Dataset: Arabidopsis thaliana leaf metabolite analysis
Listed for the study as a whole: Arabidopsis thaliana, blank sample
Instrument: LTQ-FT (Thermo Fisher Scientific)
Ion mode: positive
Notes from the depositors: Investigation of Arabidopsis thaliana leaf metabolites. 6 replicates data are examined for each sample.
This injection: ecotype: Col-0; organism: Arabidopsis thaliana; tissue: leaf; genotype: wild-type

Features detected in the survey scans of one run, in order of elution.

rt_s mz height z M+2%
3082 611.287 4.1e4 - -
3084 666.603 3.6e4 - -
3087 890.495 1.6e4 - -
3087 378.039 1.5e4 - -
3088 377.041 2.0e4 - -
3089 1256.536 1.5e4 - -
3090 889.492 3.5e4 - -
3090 1082.614 1.8e4 - -
3091 307.996 1.3e4 - -
3092 309.993 1.2e4 - -
3093 609.264 3.3e4 1 -
3093 1223.990 2.0e4 - -
3095 939.602 3.5e4 - -
3095 934.647 2.0e4 - -
3095 643.588 1.6e4 - -
3096 1122.643 2.2e4 - -
3098 940.606 1.7e4 - -
3102 811.418 3.4e4 - -
3102 1255.531 2.6e4 - -
3102 1250.144 1.3e4 - -
3104 235.189 1.3e4 - -
3108 307.996 1.2e4 - -
3109 1103.701 2.4e4 - -
3109 236.184 3.7e4 - -
3109 311.001 2.3e4 - -
3110 875.513 1.8e4 - -
3112 310.000 2.2e4 - -
3113 437.237 1.9e4 - -
3115 853.549 2.4e4 - -
3118 236.185 2.4e4 - -
3118 1255.535 2.3e4 - -
3119 309.004 2.8e4 - -
3121 827.492 3.7e4 - -
3122 862.501 1.7e4 - -
3124 828.496 1.5e4 - -
3125 792.564 9.7e3 - -
3127 861.497 3.9e4 - -
3129 610.268 1.2e4 - -
3130 798.521 2.3e4 - -
3132 377.041 1.8e4 - -
3135 236.183 1.2e4 - -
3136 797.517 3.7e4 - -
3137 611.287 3.1e4 - -
3137 378.039 1.2e4 - -
3139 880.542 1.9e4 - -
3139 885.464 1.6e4 - -
3139 271.188 9.3e3 - -
3140 1122.644 4.0e4 - -
3140 901.471 3.4e4 - -
3141 953.415 2.5e4 - -
3141 1141.659 1.5e4 - -
3142 1123.779 1.5e4 - -
3143 1255.535 1.7e4 - -
3147 307.997 1.1e4 - -
3149 378.036 3.6e4 - -
3150 1105.667 1.8e4 - -
3151 235.182 4.2e4 - -
3151 236.184 3.4e4 - -
3153 659.449 1.5e4 - -
3154 889.528 3.6e4 1 -
3154 236.184 3.5e4 - -
3154 1065.635 1.4e4 - -
3156 940.606 2.0e4 - -
3157 307.996 1.5e4 - -
3157 235.185 7.2e3 - -
3158 379.038 1.7e4 - -
3158 610.267 1.0e4 - -
3159 309.993 1.1e4 - -
3161 271.188 1.4e4 - -
3163 935.570 2.5e4 - -
3164 945.519 1.8e4 - -
3165 798.521 1.5e4 - -
3165 378.039 1.2e4 - -
3166 936.574 1.9e4 - -
3166 376.042 1.4e4 - -
3168 271.188 1.5e4 - -
3171 380.032 3.6e4 - -
3172 917.524 4.2e4 1 -
3172 940.606 1.4e4 - -
3172 887.512 1.3e4 - -
3179 307.996 8.1e3 - -
3179 610.267 1.4e4 - -
3180 379.039 1.3e4 - -
3180 378.039 1.2e4 - -
3183 889.529 2.4e4 - -
3184 236.184 2.4e4 - -
3184 847.375 1.2e4 - -
3187 376.029 6.7e3 - -
3189 945.519 4.0e4 1 -
3189 235.183 2.5e4 - -
3190 377.041 1.7e4 - -
3191 861.497 1.9e4 - -
3191 1127.690 1.6e4 - -
3191 309.992 9.1e3 - -
3192 891.507 2.4e4 - -
3194 825.476 2.0e4 - -
3194 378.040 9.5e3 - -
3195 271.188 1.8e4 - -
3196 940.604 1.4e4 - -
3197 311.997 8.1e3 - -
